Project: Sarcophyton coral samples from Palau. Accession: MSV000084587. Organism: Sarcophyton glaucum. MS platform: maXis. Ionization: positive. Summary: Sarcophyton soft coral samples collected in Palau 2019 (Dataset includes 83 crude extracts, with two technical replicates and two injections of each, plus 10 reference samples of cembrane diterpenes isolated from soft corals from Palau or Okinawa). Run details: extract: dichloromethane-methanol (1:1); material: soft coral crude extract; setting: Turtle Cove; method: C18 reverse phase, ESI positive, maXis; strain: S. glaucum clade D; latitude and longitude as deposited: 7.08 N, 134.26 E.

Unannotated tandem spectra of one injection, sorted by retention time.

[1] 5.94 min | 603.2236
182.037	14
198.058	6
301.137	5
360.182	5
456.226	5
473.229	6
482.203	8
483.173	9
483.214	13
484.178	7
485.191	7
485.225	5
498.203	58
499.207	79
500.217	40
501.222	30
502.220	5
516.215	6
517.220	7
520.202	11
525.194	7
526.198	12
527.207	84
528.207	43
529.222	28
530.224	11
531.201	5
543.199	15
544.205	14
545.215	8
546.228	8
548.195	5
559.234	6
585.207	5
601.406	5
603.224	100

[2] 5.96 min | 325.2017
79.018	9
91.019	9
93.034	5
104.074	6
105.037	10
107.051	7
109.035	13
109.069	6
112.962	6
117.041	7
119.055	5
121.072	5
133.072	13
138.978	6
145.073	13
147.089	8
156.068	4
159.094	7
161.109	10
165.019	4
171.068	5
173.029	5
173.110	7
177.033	5
185.110	4
189.078	19
201.036	7
211.131	5
231.039	5
240.251	6
269.214	7
291.179	5
325.202	100

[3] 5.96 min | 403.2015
84.993	14
93.034	7
107.054	5
117.037	5
119.054	8
131.057	6
144.075	6
145.075	6
149.069	6
149.109	5
159.094	5
175.051	11
176.056	5
183.101	5
184.047	5
201.033	10
202.037	6
267.159	6
313.165	7
317.164	6
327.218	4
329.155	9
339.154	5
341.200	7
343.206	5
345.160	32
346.157	9
347.162	6
359.179	6
360.188	5
371.173	11
372.176	4
400.332	10
401.222	10
401.337	12
403.202	100

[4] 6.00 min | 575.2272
175.051	4
199.129	4
238.093	4
284.834	4
295.141	4
307.144	7
359.177	8
360.185	4
482.206	8
483.178	7
484.184	11
485.185	4
486.186	5
488.184	4
498.201	31
499.208	68
500.212	29
501.190	10
503.203	4
513.220	9
514.232	15
515.228	4
516.212	19
517.205	10
518.214	5
525.199	4
526.190	6
529.176	4
531.235	100
532.239	47
533.245	6
542.195	6
557.219	13
558.216	7
573.342	4
575.224	65

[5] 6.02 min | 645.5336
83.049	3
163.087	3
262.237	12
264.253	86
265.256	10
280.248	37
281.255	6
282.265	5
289.136	9
307.146	20
325.202	20
326.205	9
327.218	21
341.198	4
343.216	5
497.192	8
500.481	15
501.483	9
502.493	100
503.499	36
504.499	4
518.490	20
519.497	6
520.505	100
521.507	41
522.512	5

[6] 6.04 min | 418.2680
136.045	2
150.063	7
171.008	1
218.132	22
219.138	5
286.201	3
354.267	45
355.270	10
403.244	4
418.268	100

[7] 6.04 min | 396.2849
81.034	6
95.052	10
108.016	37
109.070	9
121.071	6
123.087	16
135.087	6
137.103	5
177.140	4
182.132	5
191.159	4
196.147	18
197.151	3
208.150	19
209.154	3
236.185	4
250.199	8
264.216	16
276.217	8
332.284	100
333.287	19

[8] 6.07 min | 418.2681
136.046	3
150.063	9
155.983	2
171.008	2
218.132	24
219.138	5
286.201	4
354.267	46
355.270	11
403.243	4
418.268	100

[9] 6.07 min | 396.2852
81.034	12
86.027	4
95.052	9
107.054	5
108.016	43
109.070	9
110.011	5
121.071	9
123.087	25
133.074	4
135.088	5
137.105	6
163.123	3
177.140	3
182.133	3
196.148	21
208.150	18
222.165	4
236.183	5
250.199	5
264.215	20
276.219	6
332.284	100
333.287	20
334.295	3

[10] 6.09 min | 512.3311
71.047	15
75.007	16
85.065	18
86.071	4
88.005	44
89.010	3
97.066	4
98.951	100
99.086	5
106.018	40
111.083	3
113.101	5
116.963	6
127.121	7
154.985	76
155.153	6
155.988	3
167.982	5
172.998	52
174.000	4
184.050	7
185.995	16
210.036	4
276.176	4
324.315	3
327.314	45
328.314	9
329.125	3
338.292	4
359.179	3
402.256	25
407.283	14
425.296	37
426.297	8
509.318	3
510.382	4

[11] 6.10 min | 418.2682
83.051	3
105.037	2
121.071	2
136.044	4
145.074	2
150.064	7
152.032	2
154.042	5
155.045	2
176.985	1
187.128	1
197.110	2
205.122	2
213.056	2
218.132	22
219.138	5
286.199	5
289.171	1
291.158	1
343.179	3
352.248	1
354.266	42
355.269	6
356.278	2
359.176	2
376.158	1
377.197	1
403.210	1
403.243	3
404.245	2
415.247	2
418.268	100

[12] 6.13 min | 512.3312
71.047	9
88.006	18
98.951	60
106.017	18
124.971	11
147.089	12
154.985	51
172.998	27
185.993	20
199.126	9
306.301	31
324.317	28
327.312	9
338.295	13
359.179	8
379.328	10
397.349	10
404.283	13
425.299	13
453.253	12
460.315	22
461.336	16
463.308	15
470.343	27
471.318	18
473.357	20
478.330	16
479.354	100
479.854	51
480.354	40
481.312	31
488.349	8
489.320	37
490.322	18
507.330	21
509.332	12

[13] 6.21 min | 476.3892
74.023	7
116.041	5
188.068	3
344.341	100
345.345	24
368.348	4
378.218	3
386.352	8
422.360	4
440.370	7
441.372	3
442.286	11
458.377	7
473.345	7
476.387	12

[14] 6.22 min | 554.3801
86.061	9
95.050	4
104.074	51
121.070	3
124.970	22
126.064	5
146.956	4
148.072	4
165.006	5
166.037	4
166.067	4
181.005	27
183.098	4
184.050	33
185.054	4
224.084	50
225.091	6
240.081	41
241.091	5
249.093	3
258.094	100
259.098	9
260.096	4
312.107	12
341.163	6
355.212	9
359.186	9
363.172	3
407.247	3
493.188	5
498.317	5
498.371	4
520.374	51
521.385	4
552.336	4
554.383	8

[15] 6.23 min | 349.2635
81.033	3
93.036	4
95.052	5
105.038	3
107.053	5
109.033	9
111.049	3
119.055	4
123.051	71
124.054	5
133.073	5
135.052	6
137.068	7
147.090	5
149.106	4
159.091	4
179.120	100
180.123	11
193.137	4
275.186	4
293.197	68
294.199	10
307.215	5
331.252	9
349.263	80

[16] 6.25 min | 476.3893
74.022	5
163.121	3
175.085	4
221.135	4
344.342	33
345.343	3
364.162	4
367.315	3
378.214	5
417.187	13
418.194	4
442.288	100
443.292	22
444.283	3
473.343	22
474.342	12
476.385	4

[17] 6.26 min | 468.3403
75.007	4
85.066	4
98.951	26
141.998	7
154.985	16
172.998	16
294.302	100
295.306	22
312.315	22
313.316	5
327.315	13
392.285	7
407.158	7
425.295	13
426.304	5
448.315	3
466.326	10

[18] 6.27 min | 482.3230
136.046	6
150.063	4
206.131	3
220.149	5
358.299	38
359.302	11
360.311	4
418.322	31
419.325	9
422.300	100
423.303	32
424.301	7
482.323	66

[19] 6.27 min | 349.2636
91.021	6
93.034	6
95.052	7
105.038	8
107.055	8
109.035	8
109.069	6
119.056	15
121.072	6
123.050	65
124.056	5
131.056	10
133.073	17
135.055	7
145.076	6
147.089	10
149.108	4
151.086	6
159.093	6
161.070	5
161.108	9
175.125	6
179.120	100
180.124	18
193.140	5
203.090	6
213.146	5
225.144	4
227.161	5
275.185	8
283.271	5
293.198	63
294.202	10
307.214	4
331.251	8
349.264	64

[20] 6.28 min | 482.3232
136.046	6
150.063	4
206.132	4
220.149	4
358.299	35
359.302	11
360.311	3
407.276	3
418.323	27
419.326	7
422.300	100
423.303	28
424.300	7
482.323	60

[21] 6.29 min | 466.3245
154.985	6
294.302	100
295.305	25
312.314	25
313.317	6
392.284	6
448.313	6
466.324	9

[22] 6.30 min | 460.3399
108.016	16
136.903	11
154.916	9
168.044	6
172.929	6
173.109	3
190.940	3
210.948	3
294.301	4
336.316	100
337.318	20
443.218	5

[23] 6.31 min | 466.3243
154.985	6
294.302	100
295.306	24
312.314	24
313.317	7
392.283	6
448.312	5
466.324	9

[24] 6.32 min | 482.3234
109.020	3
136.046	5
150.062	7
178.097	3
206.131	6
220.147	5
341.173	3
356.282	4
358.298	32
359.301	14
360.308	4
407.276	3
418.323	49
419.325	17
420.282	11
421.285	4
422.299	100
423.303	27
424.301	9
467.298	3
480.306	5
482.322	86

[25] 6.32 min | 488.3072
95.051	5
104.076	6
120.937	7
140.040	13
145.971	10
161.107	4
176.969	27
194.979	8
214.058	5
232.077	4
280.980	3
314.070	3
336.071	4
361.155	4
365.295	6
427.253	9
430.223	4
445.263	100
446.266	24
447.275	19
473.325	5
485.350	7
486.344	4

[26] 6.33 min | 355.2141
86.062	4
131.055	4
145.073	5
149.107	5
157.078	4
184.050	4
201.026	3
315.156	7
353.191	5
355.214	100

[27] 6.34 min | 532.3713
104.075	19
146.955	6
473.296	100
474.299	25
475.302	4
532.371	14

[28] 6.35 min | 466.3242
154.986	5
294.302	100
295.305	22
312.312	22
313.316	5
315.151	5
392.285	7
448.309	4
463.239	9
464.231	15
466.324	8

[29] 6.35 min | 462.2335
97.068	5
108.017	7
149.070	5
154.984	6
159.089	5
184.051	3
284.165	4
288.177	3
294.301	100
295.306	4
312.314	38
313.314	3
315.151	6
336.316	27
337.314	6
392.286	5
426.255	7
427.263	3
434.236	4
448.312	6
462.233	94

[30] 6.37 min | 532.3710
104.075	20
146.955	6
473.296	100
474.299	26
475.301	4
532.373	15

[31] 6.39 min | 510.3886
86.061	13
104.075	100
105.078	6
124.970	22
166.038	4
184.051	84
185.054	6
510.388	57

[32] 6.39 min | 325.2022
79.016	8
91.017	7
107.052	7
116.033	5
119.056	6
145.073	8
147.091	15
155.056	5
183.100	7
185.073	6
197.117	6
213.142	6
251.082	6
315.149	6
325.201	100

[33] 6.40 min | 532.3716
86.061	4
104.075	24
146.954	9
429.271	3
471.283	5
473.295	100
474.300	27
530.401	3

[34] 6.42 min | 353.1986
88.042	1
93.038	1
95.015	1
95.054	2
105.037	1
108.060	1
109.067	1
121.070	1
122.075	1
129.043	1
143.061	1
147.094	1
149.069	1
159.053	1
163.054	1
164.061	1
165.070	2
175.094	1
175.124	1
177.004	1
183.010	1
185.065	3
187.066	1
189.080	1
189.113	1
192.029	1
194.073	2
203.079	2
204.088	1
299.119	1
315.153	2
316.157	1
353.199	100

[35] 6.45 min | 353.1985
97.030	4
107.053	4
121.071	3
133.072	3
145.073	3
155.082	3
169.077	5
183.094	5
184.093	3
185.071	4
187.129	3
194.076	5
203.079	4
216.124	3
260.913	3
307.935	3
308.321	9
309.329	3
341.161	3
353.198	100

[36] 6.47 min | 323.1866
77.001	5
95.049	6
105.039	7
119.059	9
130.973	7
133.076	6
145.073	14
147.006	5
147.089	9
155.063	7
157.078	8
161.109	6
203.076	6
205.035	5
215.123	6
221.109	6
246.086	5
292.121	6
309.143	5
323.187	100

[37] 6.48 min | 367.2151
93.036	9
95.016	5
107.052	8
109.032	12
119.054	10
121.072	9
123.087	9
131.057	13
133.072	7
143.058	13
145.073	13
147.060	7
147.091	7
149.103	10
151.084	8
156.066	8
157.075	6
161.075	8
161.109	13
169.080	9
173.111	7
185.112	8
187.127	5
189.082	8
197.110	10
199.127	7
217.042	5
233.121	7
307.186	13
309.209	12
323.186	29
324.188	57
325.196	7
342.202	12
343.195	6
367.215	100

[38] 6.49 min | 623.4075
289.929	6
323.186	60
324.189	12
325.203	37
326.207	5
331.942	8
341.198	12
351.951	6
353.946	6
373.956	5
393.962	20
413.971	11
415.965	12
455.982	20
457.981	5
475.987	20
477.984	40
478.981	5
540.003	100
541.005	11
558.014	34

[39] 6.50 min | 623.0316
289.929	5
323.187	4
325.201	9
331.943	10
351.949	8
393.962	15
413.969	10
415.967	12
455.983	13
457.980	6
475.989	16
477.983	31
540.004	83
541.006	12
558.013	30
623.032	100

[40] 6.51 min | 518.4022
99.059	2
104.074	61
105.039	3
105.078	3
109.034	2
111.048	3
117.071	2
119.055	5
132.075	19
133.075	4
163.059	2
170.973	2
184.052	2
191.081	2
213.041	3
235.047	2
253.075	3
280.250	2
284.976	2
309.156	3
332.151	2
359.185	4
373.155	4
413.187	3
515.366	2
518.403	100
